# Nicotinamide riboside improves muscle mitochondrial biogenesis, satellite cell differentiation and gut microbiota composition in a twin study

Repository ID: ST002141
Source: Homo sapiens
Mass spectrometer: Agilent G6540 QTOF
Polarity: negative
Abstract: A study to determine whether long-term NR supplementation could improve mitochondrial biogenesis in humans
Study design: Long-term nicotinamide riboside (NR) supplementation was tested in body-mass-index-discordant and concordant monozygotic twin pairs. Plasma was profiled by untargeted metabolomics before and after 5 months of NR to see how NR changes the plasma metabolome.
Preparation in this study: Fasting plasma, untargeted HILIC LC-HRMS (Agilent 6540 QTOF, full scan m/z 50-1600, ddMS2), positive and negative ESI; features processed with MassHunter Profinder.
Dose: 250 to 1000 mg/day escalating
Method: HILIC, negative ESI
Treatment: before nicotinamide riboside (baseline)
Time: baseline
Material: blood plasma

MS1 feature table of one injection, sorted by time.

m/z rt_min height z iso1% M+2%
613.002 2.84 8.8e2 - - -
680.998 2.84 8.0e2 - - -
432.994 2.85 1.2e3 - - -
526.997 2.85 1.1e3 - - -
354.995 2.85 9.8e2 - - -
524.996 2.85 9.5e2 - - -
292.988 2.85 9.5e2 - - -
236.981 2.85 9.1e2 - - -
1033.991 2.85 8.9e2 - - -
344.985 2.85 8.8e2 - - -
334.988 2.85 8.5e2 - - -
713.003 2.85 8.3e2 - - -
787.003 2.85 8.2e2 - - -
720.999 2.85 8.0e2 - - -
500.995 2.86 1.1e3 - - -
508.991 2.86 9.3e2 - - -
550.998 2.86 8.9e2 - - -
334.992 2.86 8.8e2 - - -
845.003 2.86 8.5e2 - - -
316.987 2.86 8.2e2 - - -
769.006 2.86 8.1e2 - - -
390.997 2.87 1.1e3 - - -
484.993 2.87 8.3e2 - - -
745.006 2.87 8.2e2 - - -
652.993 2.87 8.1e2 - - -
584.998 2.88 1.1e3 - - -
522.994 2.88 9.9e2 - - -
547.000 2.88 9.6e2 - - -
557.001 2.88 9.6e2 - - -
615.000 2.88 9.6e2 - - -
346.993 2.88 8.4e2 - - -
670.997 2.88 8.2e2 - - -
448.995 2.88 8.1e2 - - -
298.995 2.88 7.9e2 - - -
502.998 2.89 9.5e2 - - -
415.002 2.89 8.3e2 - - -
406.988 2.89 8.2e2 - - -
436.996 2.90 1.1e3 - - -
418.998 2.90 9.8e2 - - -
336.992 2.90 9.8e2 - - -
532.995 2.90 9.6e2 - - -
430.995 2.90 8.9e2 - - -
647.001 2.90 8.4e2 - - -
296.998 2.90 8.3e2 - - -
244.989 2.91 1.2e3 - - -
513.004 2.91 9.3e2 - - -
669.002 2.91 8.6e2 - - -
468.994 2.91 8.5e2 - - -
312.991 2.91 8.0e2 - - -
574.998 2.91 8.0e2 - - -
382.996 2.92 1.1e3 - - -
442.994 2.92 9.6e2 - - -
512.993 2.92 9.2e2 - - -
428.998 2.92 8.8e2 - - -
580.993 2.92 8.3e2 - - -
552.997 2.93 1.1e3 - - -
482.989 2.93 1.1e3 - - -
262.994 2.93 9.4e2 - - -
645.000 2.93 9.1e2 - - -
407.000 2.93 8.4e2 - - -
424.990 2.94 8.4e2 - - -
113.989 2.94 8.3e2 - - -
340.996 2.94 8.2e2 - - -
637.006 2.94 8.2e2 - - -
320.997 2.94 8.0e2 - - -
565.000 2.95 8.2e2 - - -
288.995 2.96 1.1e3 - - -
324.992 2.96 1.0e3 - - -
586.998 2.96 9.9e2 - - -
528.998 2.96 9.7e2 - - -
530.993 2.96 9.5e2 - - -
648.999 2.96 9.3e2 - - -
410.989 2.96 8.9e2 - - -
696.996 2.96 8.6e2 - - -
404.994 2.96 8.0e2 - - -
259.000 2.97 1.1e3 - - -
551.000 2.97 8.7e2 - - -
446.996 2.97 8.6e2 - - -
467.000 2.97 8.5e2 - - -
473.002 2.98 1.1e3 - - -
391.001 2.98 1.1e3 - - -
596.998 2.98 9.8e2 - - -
480.996 2.98 9.7e2 - - -
576.994 2.98 9.0e2 - - -
752.990 2.98 9.0e2 - - -
705.005 2.98 8.5e2 - - -
248.961 2.99 1.1e3 - - -
602.997 2.99 9.5e2 - - -
379.002 2.99 8.7e2 - - -
572.995 3.00 9.3e2 - - -
405.001 3.00 9.1e2 - - -
600.992 3.00 9.0e2 - - -
490.998 3.02 1.1e3 - - -
256.989 3.02 1.0e3 - - -
520.995 3.02 1.0e3 - - -
540.995 3.02 1.0e3 - - -
460.998 3.02 8.7e2 - - -
296.993 3.02 8.3e2 - - -
294.988 3.03 1.2e3 - - -
423.005 3.03 9.7e2 - - -
455.000 3.03 9.7e2 - - -
598.997 3.03 9.0e2 - - -
570.995 3.03 8.8e2 - - -
464.998 3.03 8.8e2 - - -
426.994 3.03 8.0e2 - - -
734.997 3.03 8.0e2 - - -
508.996 3.04 1.1e3 - - -
544.997 3.04 9.2e2 - - -
638.994 3.04 8.7e2 - - -
312.994 3.04 8.6e2 - - -
486.999 3.04 8.4e2 - - -
749.001 3.04 8.0e2 - - -
374.993 3.05 1.1e3 - - -
384.995 3.05 1.0e3 - - -
372.997 3.05 9.7e2 - - -
240.992 3.05 9.6e2 - - -
755.002 3.05 9.4e2 - - -
498.995 3.05 9.0e2 - - -
476.992 3.05 8.8e2 - - -
424.994 3.05 8.3e2 - - -
416.999 3.05 8.2e2 - - -
440.996 3.06 1.3e3 - - -
244.990 3.06 1.0e3 - - -
400.998 3.06 9.8e2 - - -
410.996 3.06 9.4e2 - - -
318.990 3.06 9.1e2 - - -
527.000 3.06 8.8e2 - - -
776.999 3.06 8.4e2 - - -
679.002 3.06 8.1e2 - - -
452.996 3.07 1.1e3 - - -
537.003 3.07 1.0e3 - - -
392.989 3.07 9.1e2 - - -
346.995 3.07 9.0e2 - - -
601.004 3.07 8.7e2 - - -
621.001 3.07 8.6e2 - - -
641.003 3.07 8.5e2 - - -
370.996 3.07 8.5e2 - - -
332.999 3.07 8.0e2 - - -
362.991 3.08 1.2e3 - - -
422.994 3.08 1.1e3 - - -
548.998 3.08 9.8e2 - - -
604.999 3.08 9.7e2 - - -
636.996 3.08 9.2e2 - - -
442.996 3.08 9.2e2 - - -
524.999 3.08 9.2e2 - - -
650.999 3.08 9.1e2 - - -
500.997 3.08 9.1e2 - - -
398.993 3.08 8.6e2 - - -
590.996 3.08 8.4e2 - - -
404.993 3.08 8.3e2 - - -
695.002 3.08 8.2e2 - - -
472.994 3.08 8.2e2 - - -
406.992 3.08 8.2e2 - - -
330.995 3.08 8.2e2 - - -
226.995 3.08 8.0e2 - - -
322.993 3.08 8.0e2 - - -
565.001 3.09 1.0e3 - - -
380.995 3.09 8.9e2 - - -
542.999 3.09 8.7e2 - - -
528.992 3.09 8.2e2 - - -
316.992 3.09 8.1e2 - - -
577.002 3.09 7.9e2 - - -
386.993 3.10 1.2e3 - - -
368.991 3.10 1.2e3 - - -
470.996 3.10 1.2e3 - - -
344.987 3.10 1.0e3 - - -
394.992 3.10 9.6e2 - - -
578.998 3.10 9.5e2 - - -
574.994 3.10 8.9e2 - - -
518.993 3.10 8.7e2 - - -
665.001 3.10 8.1e2 - - -
306.995 3.10 8.0e2 - - -
522.997 3.11 1.1e3 - - -
478.995 3.11 8.0e2 - - -
418.993 3.12 1.1e3 - - -
482.997 3.12 9.5e2 - - -
458.991 3.12 9.4e2 - - -
512.994 3.12 9.3e2 - - -
582.997 3.12 8.8e2 - - -
656.995 3.12 8.8e2 - - -
244.986 3.12 8.3e2 - - -
320.998 3.12 7.9e2 - - -
538.998 3.13 1.1e3 - - -
194.989 3.13 1.0e3 - - -
526.992 3.13 9.4e2 - - -
354.993 3.13 9.3e2 - - -
536.998 3.13 8.6e2 - - -
659.001 3.13 8.0e2 - - -
430.997 3.14 1.1e3 - - -
697.006 3.14 8.7e2 - - -
119.036 3.15 1.1e3 - - -
492.992 3.15 9.0e2 - - -
634.725 3.17 1.2e3 - - -
466.803 3.17 1.2e3 - - -
1052.536 3.18 1.2e3 1 57 -
1222.458 3.19 1.1e3 - - -
1136.494 3.19 1.1e3 1 51 -
1306.423 3.19 9.5e2 1 69 45
1390.377 3.20 9.8e2 - - -
356.993 3.26 1.2e3 - - -
348.992 3.26 8.1e2 - - -
189.040 3.28 1.1e3 - - -
1000.087 3.28 9.9e2 - - -
566.998 3.28 9.3e2 - - -
400.990 3.28 8.5e2 - - -
1079.010 3.28 8.2e2 - - -
780.287 3.28 8.2e2 - - -
706.351 3.35 9.1e2 - - -
438.994 3.36 1.0e3 - - -
690.993 3.36 8.5e2 - - -
490.993 3.37 1.1e3 - - -
651.001 3.37 1.1e3 - - -
408.627 3.37 9.2e2 - - -
184.832 3.37 8.9e2 - - -
456.998 3.37 8.8e2 - - -
520.999 3.37 8.0e2 - - -
436.995 3.38 1.2e3 - - -
630.424 3.38 1.1e3 - - -
526.999 3.38 1.1e3 - - -
464.992 3.38 1.0e3 - - -
494.999 3.38 9.9e2 - - -
603.003 3.38 9.3e2 - - -
398.998 3.38 8.5e2 - - -
428.995 3.39 1.2e3 - - -
456.995 3.39 1.2e3 - - -
516.998 3.39 1.2e3 - - -
406.996 3.39 1.2e3 - - -
228.992 3.39 1.1e3 - - -
470.997 3.39 1.1e3 - - -
341.004 3.39 1.1e3 - - -
556.492 3.39 9.9e2 - - -
160.842 3.39 9.9e2 - - -
607.004 3.39 9.7e2 - - -
641.002 3.39 9.6e2 - - -
412.997 3.39 9.0e2 - - -
652.998 3.39 9.0e2 - - -
795.008 3.39 8.8e2 - - -
360.993 3.39 8.6e2 - - -
162.839 3.39 8.3e2 - - -
849.011 3.39 8.1e2 - - -
546.997 3.39 8.1e2 - - -
634.418 3.39 8.0e2 - - -
244.988 3.40 1.3e3 - - -
550.997 3.40 1.2e3 - - -
334.694 3.40 1.2e3 - - -
681.002 3.40 1.1e3 - - -
410.995 3.40 1.1e3 - - -
639.001 3.40 1.1e3 - - -
558.490 3.40 1.1e3 - - -
595.001 3.40 1.1e3 - - -
256.766 3.40 1.0e3 - - -
366.997 3.40 1.0e3 - - -
645.005 3.40 1.0e3 - - -
484.998 3.40 1.0e3 - - -
506.991 3.40 9.7e2 - - -
529.000 3.40 9.6e2 - - -
270.987 3.40 9.5e2 - - -
260.762 3.40 9.3e2 - - -
669.003 3.40 8.8e2 - - -
226.995 3.40 8.7e2 - - -
312.993 3.40 8.7e2 - - -
742.998 3.40 8.7e2 - - -
731.004 3.40 8.7e2 - - -
727.011 3.40 8.6e2 - - -
480.561 3.40 8.5e2 - - -
632.421 3.40 8.3e2 - - -
766.993 3.40 8.3e2 - - -
805.002 3.40 8.2e2 - - -
709.011 3.40 8.2e2 - - -
629.012 3.40 8.2e2 - - -
370.994 3.40 8.1e2 - - -
523.000 3.41 1.2e3 - - -
482.560 3.41 1.2e3 - - -
378.995 3.41 1.2e3 - - -
488.997 3.41 1.2e3 - - -
396.996 3.41 1.2e3 - - -
549.001 3.41 1.2e3 - - -
384.995 3.41 1.1e3 - - -
298.995 3.41 1.1e3 - - -
600.995 3.41 1.0e3 - - -
695.001 3.41 1.0e3 - - -
719.014 3.41 9.9e2 - - -
755.007 3.41 9.9e2 - - -
502.999 3.41 9.8e2 - - -
578.999 3.41 9.8e2 - - -
520.993 3.41 9.7e2 - - -
635.001 3.41 9.6e2 - - -
725.012 3.41 9.5e2 - - -
604.996 3.41 9.4e2 - - -
252.990 3.41 9.3e2 - - -
650.996 3.41 8.9e2 - - -
574.997 3.41 8.6e2 - - -
827.004 3.41 8.6e2 - - -
829.007 3.41 8.5e2 - - -
791.006 3.41 8.4e2 - - -
364.991 3.41 8.2e2 - - -
490.998 3.42 1.2e3 - - -
455.001 3.42 1.2e3 - - -
512.999 3.42 1.1e3 - - -
616.997 3.42 1.1e3 - - -
280.991 3.42 1.1e3 - - -
715.002 3.42 1.0e3 - - -
534.999 3.42 1.0e3 - - -
444.995 3.42 1.0e3 - - -
462.999 3.42 9.9e2 - - -
704.358 3.42 9.3e2 - - -
667.001 3.42 9.1e2 - - -
737.002 3.42 9.1e2 - - -
642.999 3.42 9.0e2 - - -
404.992 3.42 8.8e2 - - -
291.002 3.42 8.7e2 - - -
560.998 3.42 8.6e2 - - -
675.002 3.42 8.6e2 - - -
711.005 3.42 8.4e2 - - -
256.987 3.42 8.4e2 - - -
542.993 3.42 8.3e2 - - -
304.992 3.42 8.2e2 - - -
625.007 3.42 8.0e2 - - -
761.006 3.42 8.0e2 - - -
759.011 3.42 7.9e2 - - -
334.995 3.43 1.2e3 - - -
571.003 3.43 1.2e3 - - -
482.994 3.43 1.2e3 - - -
466.997 3.43 1.2e3 - - -
391.000 3.43 1.2e3 - - -
392.991 3.43 1.1e3 - - -
434.993 3.43 1.1e3 - - -
354.991 3.43 1.1e3 - - -
655.006 3.43 1.1e3 - - -
504.999 3.43 1.0e3 - - -
342.987 3.43 1.0e3 - - -
508.999 3.43 1.0e3 - - -
344.988 3.43 1.0e3 - - -
580.997 3.43 9.8e2 - - -
481.001 3.43 9.4e2 - - -
330.700 3.43 9.3e2 - - -
713.005 3.43 9.2e2 - - -
757.010 3.43 9.1e2 - - -
683.007 3.43 8.5e2 - - -
745.002 3.43 8.4e2 - - -
758.997 3.43 8.1e2 - - -
474.996 3.44 1.2e3 - - -
614.998 3.44 1.1e3 - - -
693.002 3.44 1.1e3 - - -
439.001 3.44 1.0e3 - - -
426.991 3.44 9.9e2 - - -
701.005 3.44 9.5e2 - - -
627.004 3.44 9.5e2 - - -
609.000 3.44 9.4e2 - - -
346.994 3.44 9.1e2 - - -
663.006 3.44 8.8e2 - - -
812.997 3.44 8.4e2 - - -
678.999 3.44 8.1e2 - - -
739.006 3.44 8.0e2 - - -
741.008 3.44 8.0e2 - - -
418.993 3.45 1.1e3 - - -
286.992 3.45 1.0e3 - - -
582.998 3.45 1.0e3 - - -
606.998 3.45 9.3e2 - - -
734.998 3.45 9.2e2 - - -
306.993 3.45 8.9e2 - - -
576.999 3.45 8.7e2 - - -
785.005 3.45 8.7e2 - - -
514.998 3.45 8.4e2 - - -
659.009 3.45 8.0e2 - - -
530.999 3.46 1.1e3 - - -
654.999 3.46 1.1e3 - - -
584.999 3.46 1.0e3 - - -
372.997 3.46 9.8e2 - - -
461.000 3.46 9.3e2 - - -
446.996 3.46 8.9e2 - - -
751.002 3.46 8.5e2 - - -
300.993 3.47 1.1e3 - - -
532.999 3.47 1.1e3 - - -
703.002 3.47 1.1e3 - - -
637.005 3.47 9.8e2 - - -
339.001 3.47 9.8e2 - - -
524.999 3.47 9.7e2 - - -
496.996 3.47 9.6e2 - - -
336.989 3.47 9.1e2 - - -
797.002 3.47 8.6e2 - - -
510.993 3.47 8.2e2 - - -
386.994 3.48 1.2e3 - - -
518.990 3.48 1.1e3 - - -
424.993 3.48 1.1e3 - - -
612.998 3.48 9.2e2 - - -
622.998 3.48 9.1e2 - - -
705.002 3.48 9.0e2 - - -
685.001 3.48 8.7e2 - - -
544.998 3.49 1.2e3 - - -
400.992 3.49 1.1e3 - - -
296.997 3.49 1.1e3 - - -
572.994 3.49 1.0e3 - - -
430.995 3.49 9.5e2 - - -
619.005 3.49 9.1e2 - - -
547.008 3.49 8.8e2 - - -
250.992 3.50 1.1e3 - - -
507.000 3.50 1.1e3 - - -
280.986 3.50 9.5e2 - - -
538.998 3.50 8.9e2 - - -
